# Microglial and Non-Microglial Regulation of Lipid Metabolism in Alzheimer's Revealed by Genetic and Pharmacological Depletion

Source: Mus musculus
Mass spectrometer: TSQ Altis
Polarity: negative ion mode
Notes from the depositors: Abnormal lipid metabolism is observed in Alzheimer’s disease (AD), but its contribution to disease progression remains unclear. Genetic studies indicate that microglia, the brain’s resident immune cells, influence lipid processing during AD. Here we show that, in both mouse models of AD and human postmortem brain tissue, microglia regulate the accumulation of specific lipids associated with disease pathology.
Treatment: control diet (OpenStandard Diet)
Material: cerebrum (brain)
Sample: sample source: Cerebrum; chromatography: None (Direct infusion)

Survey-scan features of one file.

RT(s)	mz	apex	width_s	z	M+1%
33	785.4	4.1e4	12	-	-
33	732.3	4.0e4	11	-	-
33	563.3	4.0e4	11	-	-
33	536.3	3.7e4	9	-	-
33	912.5	3.4e4	8	-	-
33	802.5	3.2e4	18	-	-
33	782.9	3.2e4	12	-	-
33	752.6	3.2e4	10	-	-
33	917.5	3.1e4	17	1	79
33	902.4	3.0e4	12	1	60
33	993.2	3.0e4	10	-	-
33	620.3	2.9e4	17	-	-
33	877.9	2.7e4	10	-	-
33	967.5	2.6e4	14	-	-
33	713.3	2.5e4	12	-	-
33	609.0	2.0e4	4	-	-
33	703.9	1.4e4	10	-	-
34	766.6	2.4e5	7	1	63
34	750.6	1.8e5	6	-	-
34	726.6	1.3e5	6	-	-
34	728.5	9.7e4	6	1	46
34	798.7	9.3e4	9	1	70
34	857.4	6.7e4	16	-	-
34	738.5	6.1e4	8	1	63
34	878.6	4.8e4	6	1	79
34	852.8	4.0e4	9	-	-
34	784.4	3.8e4	11	-	-
34	880.9	3.7e4	7	-	-
34	655.4	3.2e4	13	-	-
34	543.3	3.1e4	9	-	-
34	756.5	3.0e4	17	-	-
34	947.3	2.9e4	9	-	-
34	647.1	2.8e4	10	-	-
34	570.5	2.6e4	6	-	-
34	741.7	2.6e4	13	-	-
34	977.2	2.4e4	9	-	-
34	970.5	2.3e4	10	-	-
34	926.4	2.2e4	9	-	-
34	559.1	2.1e4	12	-	-
35	686.5	6.3e5	7	1	38
35	774.6	2.2e5	6	-	-
35	746.5	1.4e5	8	-	-
35	840.6	1.4e5	6	-	-
35	762.6	1.1e5	8	-	-
35	772.6	7.0e4	7	1	74
35	723.5	5.7e4	9	1	62
35	839.4	5.0e4	9	-	-
35	725.9	4.9e4	10	-	-
35	765.4	4.1e4	12	-	-
35	850.5	4.1e4	31	-	-
35	671.3	4.1e4	4	-	-
35	783.5	3.9e4	16	-	-
35	822.6	3.9e4	9	-	-
35	716.6	3.6e4	15	-	-
35	770.9	3.5e4	10	1	77
35	665.4	3.5e4	9	-	-
35	755.8	3.4e4	6	-	-
35	804.1	3.1e4	3	-	-
35	981.9	3.0e4	5	-	-
35	932.3	2.9e4	9	1	88
35	939.0	2.7e4	11	-	-
35	528.3	2.7e4	8	-	-
35	930.8	2.7e4	25	-	-
35	552.6	2.6e4	6	-	-
35	630.5	2.5e4	13	-	-
35	929.0	2.3e4	12	-	-
35	634.3	2.3e4	11	-	-
35	592.0	1.8e4	8	-	-
35	656.8	1.3e4	11	-	-
36	853.5	4.0e4	9	-	-
36	786.2	3.8e4	7	-	-
36	851.4	3.7e4	15	-	-
36	584.3	3.6e4	10	-	-
36	698.5	3.5e4	10	-	-
36	560.3	3.4e4	6	-	-
36	696.4	3.3e4	7	-	-
36	761.3	3.2e4	10	-	-
36	956.7	3.2e4	9	-	-
36	506.4	3.2e4	6	-	-
36	997.8	3.2e4	9	1	89
36	598.2	3.2e4	15	-	-
36	919.6	3.1e4	8	-	-
36	639.3	3.0e4	24	-	-
36	610.4	3.0e4	7	-	-
36	843.8	2.9e4	7	-	-
36	647.8	2.4e4	12	-	-
36	960.2	2.1e4	4	-	-
36	534.3	2.1e4	17	-	-
36	872.3	2.0e4	11	-	-
36	711.6	2.0e4	11	-	-
36	518.5	1.9e4	15	-	-
36	609.6	1.7e4	6	-	-
37	801.4	3.2e4	9	-	-
37	941.6	3.0e4	16	-	-
37	556.9	2.6e4	5	-	-
37	936.2	2.4e4	10	-	-
37	987.7	2.3e4	12	-	-
37	624.4	2.0e4	5	-	-
38	945.2	3.3e4	14	1	78
38	570.2	3.1e4	15	-	-
38	861.9	3.0e4	5	-	-
38	753.1	2.6e4	7	-	-
38	994.3	2.5e4	13	-	-
38	912.8	2.5e4	5	-	-
38	661.0	1.9e4	10	1	50
38	627.6	1.8e4	7	-	-
39	725.1	3.2e4	7	-	-
39	952.0	2.5e4	10	-	-
39	965.3	2.5e4	4	-	-
39	962.9	1.5e4	7	-	-
40	812.2	3.5e4	11	-	-
40	715.7	2.8e4	7	-	-
40	860.2	2.8e4	9	-	-
41	585.4	3.6e4	8	-	-
41	922.0	3.5e4	4	-	-
41	935.5	3.4e4	11	-	-
41	847.7	3.2e4	17	-	-
41	924.2	2.5e4	9	-	-
41	904.9	2.1e4	6	-	-
41	955.4	2.0e4	17	-	-
41	978.6	1.9e4	5	-	-
41	595.9	1.6e4	10	-	-
42	915.3	3.7e4	8	-	-
42	818.7	3.4e4	11	-	-
42	803.8	3.2e4	7	-	-
42	968.6	2.9e4	6	-	-
42	900.9	2.8e4	13	-	-
42	801.7	2.8e4	6	-	-
42	991.2	2.6e4	16	-	-
42	995.8	2.4e4	11	-	-
42	640.4	2.3e4	25	-	-
42	971.1	2.3e4	14	-	-
43	856.9	5.2e4	12	-	-
43	909.5	4.0e4	30	-	-
43	635.3	3.2e4	9	-	-
43	663.4	2.9e4	25	-	-
43	914.1	2.8e4	17	-	-
43	928.4	2.6e4	12	-	-
43	704.4	2.4e4	9	-	-
43	736.1	2.3e4	5	-	-
43	944.0	2.3e4	14	-	-
43	561.6	2.3e4	7	-	-
43	926.5	2.0e4	3	-	-
44	906.5	5.9e4	9	-	-
44	784.2	4.1e4	6	-	-
44	988.9	3.3e4	5	1	58
44	581.3	3.3e4	18	-	-
44	719.5	3.2e4	18	-	-
44	574.4	3.0e4	14	-	-
44	911.6	2.7e4	21	-	-
44	957.4	2.3e4	7	1	70
44	986.3	2.2e4	6	-	-
44	691.0	2.2e4	11	-	-
44	655.2	2.0e4	7	-	-
44	589.7	1.8e4	9	-	-
45	753.5	5.5e4	12	-	-
45	784.7	3.9e4	6	-	-
45	579.3	3.5e4	12	-	-
45	909.7	3.5e4	9	-	-
45	712.4	3.1e4	25	-	-
45	909.0	2.8e4	14	-	-
45	963.9	2.1e4	4	-	-
46	967.0	3.8e4	11	-	-
46	956.9	3.6e4	5	-	-
46	736.7	3.2e4	9	-	-
47	760.5	4.7e4	14	-	-
47	949.5	3.7e4	25	-	-
47	996.6	3.3e4	8	-	-
47	882.7	3.2e4	4	-	-
47	907.3	2.8e4	6	-	-
47	832.0	2.7e4	13	-	-
47	666.3	2.4e4	12	-	-
47	630.6	1.6e4	8	-	-
48	785.4	4.0e4	9	-	-
48	707.4	3.9e4	26	-	-
48	896.3	3.6e4	14	-	-
48	940.5	3.5e4	8	-	-
48	803.4	3.3e4	15	-	-
48	599.0	2.9e4	9	-	-
48	979.1	2.7e4	10	-	-
48	924.5	2.5e4	39	-	-
49	784.5	4.8e4	7	-	-
49	845.0	4.8e4	9	-	-
49	868.9	3.8e4	9	-	-
49	986.7	3.4e4	10	-	-
49	543.9	3.3e4	5	-	-
49	914.5	3.3e4	12	-	-
49	912.8	2.9e4	7	-	-
49	852.4	2.9e4	23	-	-
49	931.5	2.6e4	7	-	-
50	759.5	4.0e4	12	-	-
50	644.4	3.6e4	10	-	-
50	814.2	3.2e4	7	-	-
50	984.7	3.1e4	15	-	-
50	553.4	2.7e4	24	-	-
50	742.0	2.4e4	5	-	-
51	758.7	4.3e4	5	-	-
51	677.4	2.9e4	25	-	-
51	657.4	2.5e4	18	-	-
51	958.9	2.4e4	6	-	-
51	621.0	1.8e4	6	-	-
52	917.8	4.5e4	9	-	-
52	943.1	3.6e4	8	-	-
52	944.5	2.8e4	9	-	-
52	697.6	2.7e4	8	-	-
52	852.9	2.3e4	6	-	-
52	641.9	2.1e4	10	-	-
53	797.9	4.8e4	11	-	-
53	501.8	1.8e4	6	-	-
53	852.0	1.7e4	5	-	-
54	876.3	4.1e4	9	-	-
54	785.6	3.8e4	19	-	-
54	997.5	3.4e4	26	-	-
54	866.8	3.0e4	6	-	-
54	652.4	2.8e4	18	-	-
54	770.2	2.6e4	7	-	-
54	633.6	1.6e4	6	-	-
55	771.9	5.0e4	5	-	-
55	931.1	1.9e4	5	-	-
56	896.7	4.6e4	11	-	-
56	610.4	3.8e4	9	-	-
57	848.6	7.8e4	19	-	-
